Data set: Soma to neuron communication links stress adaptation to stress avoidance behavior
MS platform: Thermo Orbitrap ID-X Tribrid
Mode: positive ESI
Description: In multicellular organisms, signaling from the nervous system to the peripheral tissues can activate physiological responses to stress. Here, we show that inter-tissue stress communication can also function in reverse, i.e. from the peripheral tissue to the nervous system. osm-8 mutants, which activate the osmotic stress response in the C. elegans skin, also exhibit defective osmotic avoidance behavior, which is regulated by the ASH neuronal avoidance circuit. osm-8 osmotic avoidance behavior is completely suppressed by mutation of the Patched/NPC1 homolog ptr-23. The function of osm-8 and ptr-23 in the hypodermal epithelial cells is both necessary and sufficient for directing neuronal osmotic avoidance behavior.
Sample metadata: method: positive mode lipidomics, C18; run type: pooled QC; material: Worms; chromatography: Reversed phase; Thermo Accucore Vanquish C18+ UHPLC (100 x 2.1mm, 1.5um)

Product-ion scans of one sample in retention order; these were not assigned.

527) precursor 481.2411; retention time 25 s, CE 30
mz[133.0866] = 100, mz[107.2568] = 99, mz[78.5934] = 93, mz[178.0800] = 80, mz[257.8788] = 79

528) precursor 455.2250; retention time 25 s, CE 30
mz[86.5633] = 100, mz[320.1137] = 98, mz[64.0313] = 86

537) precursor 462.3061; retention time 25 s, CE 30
mz[88.1121] = 100, mz[102.1277] = 70, mz[97.0648] = 64, mz[99.0436] = 50, mz[204.0590] = 39, mz[78.9542] = 37

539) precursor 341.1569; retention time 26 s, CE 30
mz[341.1591] = 100, mz[209.0783] = 91, mz[95.0854] = 49, mz[314.0286] = 40

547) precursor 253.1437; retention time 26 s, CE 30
mz[253.1413] = 100, mz[96.1879] = 67, mz[64.2275] = 63, mz[107.4113] = 60, mz[69.9970] = 60, mz[77.1821] = 58, mz[57.6422] = 58, mz[112.2244] = 56

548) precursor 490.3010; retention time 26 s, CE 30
mz[88.1118] = 100, mz[123.0802] = 52, mz[128.1595] = 45, mz[101.0587] = 44, mz[76.8989] = 42, mz[91.0599] = 39, mz[97.0650] = 37

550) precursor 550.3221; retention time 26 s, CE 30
mz[59.0603] = 100, mz[418.0767] = 75, mz[289.6825] = 73, mz[102.0607] = 68

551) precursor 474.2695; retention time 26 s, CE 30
mz[88.1122] = 100, mz[123.0805] = 51, mz[233.9352] = 46, mz[169.0292] = 46, mz[102.1253] = 45, mz[136.0569] = 42

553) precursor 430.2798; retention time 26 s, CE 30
mz[88.1122] = 100, mz[51.1536] = 36, mz[71.6382] = 34, mz[124.2135] = 31, mz[61.4703] = 31, mz[203.4866] = 30, mz[80.2056] = 30, mz[197.1746] = 29,
mz[264.3198] = 29, mz[53.2580] = 27

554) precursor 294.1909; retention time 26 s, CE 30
mz[273.2517] = 100, mz[208.5198] = 98, mz[65.8402] = 96, mz[103.0382] = 93, mz[81.4143] = 92, mz[163.5703] = 89

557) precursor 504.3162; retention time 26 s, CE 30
mz[88.1120] = 100, mz[59.0606] = 59, mz[102.1283] = 57, mz[447.7381] = 50, mz[478.8315] = 47, mz[272.7401] = 46, mz[220.1452] = 44

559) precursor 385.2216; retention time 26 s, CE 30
mz[97.0646] = 100, mz[109.0644] = 89, mz[88.1117] = 72, mz[93.1249] = 68, mz[199.1422] = 67, mz[123.0420] = 67, mz[110.8935] = 66

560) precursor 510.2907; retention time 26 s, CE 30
mz[102.0107] = 100, mz[248.5052] = 99, mz[65.4156] = 95, mz[87.8503] = 83, mz[272.3117] = 75, mz[102.8175] = 70

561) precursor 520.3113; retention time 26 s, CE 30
mz[88.1119] = 100, mz[90.8942] = 38, mz[255.0134] = 37, mz[102.1278] = 36, mz[96.9684] = 34

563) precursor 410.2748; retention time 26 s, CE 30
mz[97.0651] = 100, mz[265.7650] = 71, mz[375.4597] = 70, mz[167.1329] = 68

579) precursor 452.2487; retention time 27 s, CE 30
mz[159.2530] = 100, mz[73.0569] = 99, mz[109.1003] = 94, mz[155.2555] = 91, mz[89.2342] = 90, mz[148.3257] = 88

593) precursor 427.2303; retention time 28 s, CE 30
mz[59.0604] = 100, mz[151.1533] = 78, mz[184.9121] = 73, mz[250.2671] = 65

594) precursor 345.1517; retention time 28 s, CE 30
mz[88.1119] = 100, mz[123.0412] = 97, mz[197.0791] = 88, mz[148.8284] = 78, mz[96.0828] = 73

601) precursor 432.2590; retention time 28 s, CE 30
mz[88.1120] = 100, mz[59.0605] = 36, mz[113.0600] = 28, mz[77.2221] = 22, mz[143.2193] = 22, mz[85.2030] = 21, mz[57.1821] = 21, mz[60.4675] = 21,
mz[175.2719] = 21

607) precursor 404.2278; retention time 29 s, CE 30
mz[88.1121] = 100, mz[99.0440] = 51, mz[259.9692] = 31, mz[128.1020] = 30, mz[151.9583] = 30

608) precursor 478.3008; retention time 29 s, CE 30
mz[75.1556] = 100, mz[99.0438] = 99, mz[183.3106] = 96, mz[72.2999] = 88, mz[54.5645] = 82, mz[55.2010] = 77

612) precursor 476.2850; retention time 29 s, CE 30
mz[97.0648] = 100, mz[332.9301] = 84, mz[61.7010] = 83, mz[212.2584] = 82

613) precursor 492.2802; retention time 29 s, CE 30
mz[97.0645] = 100, mz[59.0605] = 55, mz[469.3227] = 54, mz[228.1447] = 49, mz[342.2814] = 47, mz[55.0418] = 47

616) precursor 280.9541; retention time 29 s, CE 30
mz[104.9921] = 100, mz[218.7632] = 10, mz[134.8685] = 10

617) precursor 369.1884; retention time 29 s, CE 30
mz[123.0800] = 100, mz[351.8251] = 69, mz[75.9530] = 63, mz[270.8830] = 52

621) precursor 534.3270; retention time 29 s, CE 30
mz[88.1119] = 100, mz[97.0644] = 91, mz[113.0599] = 89, mz[59.0604] = 87, mz[375.4410] = 75

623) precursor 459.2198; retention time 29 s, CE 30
mz[59.0602] = 100, mz[88.1117] = 59, mz[390.8683] = 51, mz[250.0945] = 51, mz[76.9313] = 47, mz[191.9496] = 45

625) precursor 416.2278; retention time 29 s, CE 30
mz[88.1121] = 100, mz[97.0656] = 43, mz[91.0745] = 33, mz[50.0206] = 33

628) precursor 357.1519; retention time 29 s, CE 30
mz[209.0798] = 100, mz[155.0371] = 77, mz[54.9394] = 66, mz[229.8545] = 66

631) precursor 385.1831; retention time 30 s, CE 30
mz[97.0651] = 100, mz[123.0417] = 95, mz[88.1115] = 95, mz[137.0575] = 89, mz[197.0807] = 79, mz[109.0647] = 73

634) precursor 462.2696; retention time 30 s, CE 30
mz[102.1271] = 100, mz[88.1120] = 91, mz[83.9900] = 75, mz[125.1511] = 73, mz[249.7156] = 65

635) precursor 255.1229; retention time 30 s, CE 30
mz[111.0437] = 100, mz[255.1202] = 73, mz[167.1080] = 72, mz[123.1158] = 69, mz[228.7753] = 69, mz[246.9381] = 68

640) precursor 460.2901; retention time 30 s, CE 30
mz[88.1120] = 100, mz[113.0604] = 80, mz[100.1129] = 72, mz[195.0219] = 63, mz[146.0741] = 62, mz[455.6543] = 59

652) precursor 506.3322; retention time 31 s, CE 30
mz[88.1119] = 100, mz[99.0437] = 32, mz[142.0567] = 30, mz[97.0649] = 30, mz[162.9937] = 28

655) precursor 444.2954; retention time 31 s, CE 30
mz[88.1121] = 100, mz[57.8793] = 42, mz[115.9015] = 39, mz[57.2505] = 39, mz[120.7801] = 39, mz[55.1996] = 39

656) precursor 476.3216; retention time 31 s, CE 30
mz[80.9840] = 100, mz[88.1120] = 98, mz[97.0644] = 96, mz[113.0601] = 92, mz[52.9261] = 85, mz[102.1280] = 85, mz[432.3135] = 71

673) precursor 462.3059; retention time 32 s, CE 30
mz[88.1120] = 100, mz[97.0647] = 60, mz[101.0604] = 40, mz[126.9925] = 38, mz[332.1401] = 35, mz[387.3263] = 34, mz[320.9833] = 30, mz[171.9696] = 28,
mz[102.1277] = 28, mz[296.7406] = 26

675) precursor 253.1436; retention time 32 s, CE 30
mz[253.1401] = 100, mz[177.1268] = 54, mz[123.0814] = 50, mz[190.0965] = 46, mz[248.1329] = 44, mz[65.0453] = 43, mz[93.0067] = 43

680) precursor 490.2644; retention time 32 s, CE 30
mz[88.1122] = 100, mz[97.0648] = 48, mz[396.6924] = 45, mz[59.0605] = 38, mz[56.0162] = 37

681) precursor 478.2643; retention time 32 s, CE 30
mz[97.0646] = 100, mz[59.0602] = 80, mz[99.0441] = 68, mz[77.7288] = 65, mz[65.5997] = 53

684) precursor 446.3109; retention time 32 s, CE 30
mz[88.1119] = 100, mz[112.5981] = 28, mz[224.6468] = 27, mz[59.0604] = 23, mz[125.9453] = 22

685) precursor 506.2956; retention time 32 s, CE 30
mz[88.1120] = 100, mz[97.0650] = 41, mz[206.4982] = 36, mz[93.5866] = 33

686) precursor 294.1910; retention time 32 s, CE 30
mz[123.0798] = 100, mz[70.1856] = 94, mz[55.3653] = 90, mz[144.6174] = 83

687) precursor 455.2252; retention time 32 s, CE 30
mz[446.9355] = 100, mz[85.3151] = 89, mz[59.0605] = 81, mz[73.6126] = 80, mz[311.0581] = 79, mz[306.5183] = 79, mz[129.6812] = 76, mz[125.2001] = 76,
mz[52.7254] = 73

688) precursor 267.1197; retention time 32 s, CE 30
mz[123.0808] = 100, mz[267.1201] = 96, mz[169.0873] = 94, mz[183.0227] = 72

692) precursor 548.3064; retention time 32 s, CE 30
mz[88.1116] = 100, mz[389.0339] = 78, mz[227.8335] = 74, mz[438.9727] = 69, mz[417.2873] = 69, mz[206.2561] = 68

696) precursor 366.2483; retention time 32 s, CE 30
mz[120.6037] = 100, mz[112.1199] = 94, mz[147.0413] = 90, mz[140.4844] = 88, mz[66.4207] = 87, mz[137.7910] = 86, mz[99.7253] = 85, mz[117.3159] = 79

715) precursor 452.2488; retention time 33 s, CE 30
mz[386.9324] = 100, mz[113.0592] = 85, mz[112.3714] = 77, mz[99.9333] = 71, mz[50.0941] = 66

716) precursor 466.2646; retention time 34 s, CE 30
mz[274.2955] = 100, mz[97.0645] = 88, mz[167.0831] = 84

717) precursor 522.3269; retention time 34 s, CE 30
mz[88.1120] = 100, mz[199.6817] = 93, mz[59.2222] = 91, mz[197.5918] = 91, mz[58.4517] = 81, mz[74.1767] = 74, mz[98.2219] = 72, mz[68.4103] = 70

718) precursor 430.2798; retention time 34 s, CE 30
mz[88.1122] = 100, mz[104.1996] = 37, mz[223.2966] = 32, mz[128.2064] = 29

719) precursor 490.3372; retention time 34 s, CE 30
mz[88.1118] = 100, mz[99.0439] = 40, mz[59.0605] = 30, mz[237.8893] = 28

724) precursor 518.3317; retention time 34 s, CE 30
mz[88.1123] = 100, mz[59.0604] = 66, mz[355.3862] = 51, mz[189.0858] = 50

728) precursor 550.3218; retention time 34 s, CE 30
mz[169.1926] = 100, mz[80.0763] = 97, mz[129.8253] = 97, mz[254.2856] = 95, mz[260.1351] = 95, mz[140.1719] = 95, mz[432.1453] = 91, mz[512.9982] = 90,
mz[105.8574] = 90, mz[382.1309] = 89, mz[101.8826] = 89, mz[161.8788] = 88, mz[58.9992] = 88, mz[525.3383] = 87

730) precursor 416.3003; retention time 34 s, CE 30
mz[88.1124] = 100, mz[59.0603] = 66, mz[131.8770] = 53, mz[58.0669] = 46, mz[75.8747] = 45

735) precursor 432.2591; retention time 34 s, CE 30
mz[88.1120] = 100, mz[293.7014] = 16, mz[284.6712] = 16, mz[116.8234] = 15, mz[52.8870] = 14, mz[60.7161] = 13

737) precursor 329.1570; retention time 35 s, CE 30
mz[329.1558] = 100, mz[101.0608] = 67, mz[303.3192] = 56, mz[59.0606] = 51, mz[183.0634] = 50

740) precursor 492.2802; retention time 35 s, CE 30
mz[88.1119] = 100, mz[214.4928] = 66, mz[54.6246] = 65, mz[61.4347] = 63, mz[156.2918] = 60, mz[66.2162] = 59

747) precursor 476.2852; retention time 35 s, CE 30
mz[88.1119] = 100, mz[123.0805] = 87, mz[245.1839] = 74, mz[102.1278] = 69, mz[61.0485] = 69, mz[322.3529] = 67

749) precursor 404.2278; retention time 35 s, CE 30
mz[88.1120] = 100, mz[99.0438] = 40, mz[335.3917] = 33, mz[74.0963] = 31, mz[394.4023] = 31

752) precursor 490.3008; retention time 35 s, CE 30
mz[88.1121] = 100, mz[385.0465] = 32, mz[185.4382] = 31, mz[53.3162] = 30, mz[53.9390] = 28

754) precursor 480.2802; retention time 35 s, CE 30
mz[425.0195] = 100, mz[74.2164] = 98, mz[155.4164] = 87, mz[173.1911] = 81, mz[226.0934] = 81

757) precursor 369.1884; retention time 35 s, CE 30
mz[209.0786] = 100, mz[302.1089] = 88, mz[365.1211] = 75, mz[275.1234] = 74

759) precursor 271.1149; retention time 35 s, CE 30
mz[113.0600] = 100, mz[197.0770] = 93, mz[109.1012] = 86, mz[216.7537] = 86

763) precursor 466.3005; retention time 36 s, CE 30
mz[97.0644] = 100, mz[296.8828] = 74, mz[215.2612] = 66, mz[382.8783] = 55

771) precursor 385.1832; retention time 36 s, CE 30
mz[137.0573] = 100, mz[88.1117] = 97, mz[97.0649] = 91, mz[123.0414] = 89, mz[109.0655] = 87, mz[255.1185] = 81, mz[360.0686] = 79, mz[83.8828] = 65

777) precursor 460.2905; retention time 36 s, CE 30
mz[88.1120] = 100, mz[408.3894] = 56, mz[58.9823] = 43, mz[292.6778] = 42, mz[333.9085] = 40

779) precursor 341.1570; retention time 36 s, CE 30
mz[341.1566] = 100, mz[97.0648] = 45, mz[76.9089] = 39, mz[123.0409] = 37, mz[168.2022] = 35

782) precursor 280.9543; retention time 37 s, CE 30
mz[104.9922] = 100, mz[277.2989] = 19

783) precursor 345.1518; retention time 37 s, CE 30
mz[197.0776] = 100, mz[97.0651] = 90, mz[59.0747] = 70, mz[59.0606] = 64

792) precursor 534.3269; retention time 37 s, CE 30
mz[102.1273] = 100, mz[99.0436] = 86, mz[469.9891] = 83, mz[124.8330] = 79

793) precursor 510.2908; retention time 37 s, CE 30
mz[60.4996] = 100

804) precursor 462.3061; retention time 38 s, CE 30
mz[88.1119] = 100, mz[123.0798] = 53, mz[99.0438] = 46, mz[97.0646] = 42, mz[92.8589] = 32, mz[102.1277] = 30, mz[113.0592] = 30, mz[220.1600] = 30,
mz[173.9514] = 29, mz[153.1843] = 28

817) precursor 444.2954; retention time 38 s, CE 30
mz[88.1121] = 100, mz[102.1278] = 37, mz[174.0497] = 33, mz[210.2286] = 30, mz[427.7870] = 29, mz[283.9680] = 28

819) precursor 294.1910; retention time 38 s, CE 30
mz[93.5799] = 100, mz[77.0796] = 98, mz[73.2158] = 90, mz[158.6421] = 90

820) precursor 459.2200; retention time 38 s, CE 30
mz[89.0595] = 100, mz[133.0853] = 81, mz[88.1123] = 68, mz[59.0602] = 56, mz[217.1326] = 50, mz[452.1894] = 47

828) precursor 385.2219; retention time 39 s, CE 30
mz[97.0648] = 100, mz[88.1119] = 83, mz[102.1277] = 58, mz[123.0807] = 53

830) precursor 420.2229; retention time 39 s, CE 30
mz[99.0438] = 100, mz[88.1121] = 65, mz[101.0593] = 56, mz[59.0602] = 56, mz[73.0648] = 50, mz[97.0649] = 49, mz[291.0560] = 40, mz[75.0524] = 40

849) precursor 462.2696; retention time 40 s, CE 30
mz[88.1120] = 100, mz[97.0645] = 77, mz[102.1279] = 59, mz[113.0601] = 48, mz[123.0803] = 37, mz[183.9015] = 35, mz[90.0104] = 33

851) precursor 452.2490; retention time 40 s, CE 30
mz[89.0596] = 100, mz[88.1122] = 52, mz[133.0863] = 51, mz[159.0655] = 44, mz[97.0652] = 43, mz[63.0675] = 36, mz[176.0134] = 34

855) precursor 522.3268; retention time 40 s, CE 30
mz[184.0729] = 100, mz[89.0594] = 71, mz[97.0644] = 52, mz[265.2094] = 50, mz[126.8578] = 50, mz[425.1804] = 49, mz[88.1131] = 46, mz[79.0822] = 39

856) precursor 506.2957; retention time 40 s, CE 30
mz[88.1120] = 100, mz[184.0736] = 64, mz[89.0596] = 49, mz[101.0599] = 44, mz[123.0799] = 42, mz[97.0652] = 41, mz[118.1227] = 39, mz[99.0444] = 32,
mz[383.2418] = 29, mz[93.9394] = 28, mz[115.9075] = 27

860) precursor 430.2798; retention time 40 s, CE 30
mz[102.1275] = 100, mz[88.1121] = 94, mz[60.0808] = 68, mz[87.0438] = 67, mz[89.0596] = 65, mz[248.0932] = 55, mz[108.8771] = 50, mz[97.8595] = 45,
mz[57.0138] = 45

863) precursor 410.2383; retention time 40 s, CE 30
mz[102.1277] = 100, mz[242.9348] = 70, mz[135.1164] = 55, mz[72.8801] = 54

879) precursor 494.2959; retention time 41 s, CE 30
mz[60.0807] = 100, mz[118.1229] = 42, mz[425.7324] = 41, mz[76.8337] = 37, mz[184.7130] = 37, mz[85.2172] = 34, mz[60.2918] = 34, mz[283.6596] = 34

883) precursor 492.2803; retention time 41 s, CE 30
mz[60.0809] = 100, mz[363.1707] = 49, mz[102.1282] = 40, mz[97.0645] = 36, mz[128.8287] = 27

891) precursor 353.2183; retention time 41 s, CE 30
mz[253.1289] = 100, mz[353.2181] = 100, mz[196.0718] = 52, mz[213.0978] = 35, mz[170.0997] = 12, mz[123.1161] = 9, mz[81.9874] = 9

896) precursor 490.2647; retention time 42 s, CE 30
mz[60.0807] = 100, mz[102.0913] = 87, mz[102.1273] = 79, mz[490.2634] = 75, mz[123.1175] = 31, mz[246.1329] = 30

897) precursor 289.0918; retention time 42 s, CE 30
mz[102.1273] = 100, mz[60.0805] = 95, mz[189.0756] = 91, mz[106.0861] = 88, mz[88.0757] = 73, mz[145.0500] = 41, mz[278.1039] = 37, mz[189.1300] = 37,
mz[116.0706] = 35

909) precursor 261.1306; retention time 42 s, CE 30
mz[261.1315] = 100, mz[96.9208] = 2, mz[102.0910] = 2, mz[65.0080] = 1, mz[53.9262] = 1

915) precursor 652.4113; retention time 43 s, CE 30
mz[89.0594] = 100, mz[133.0862] = 56, mz[184.0739] = 35, mz[427.9858] = 17
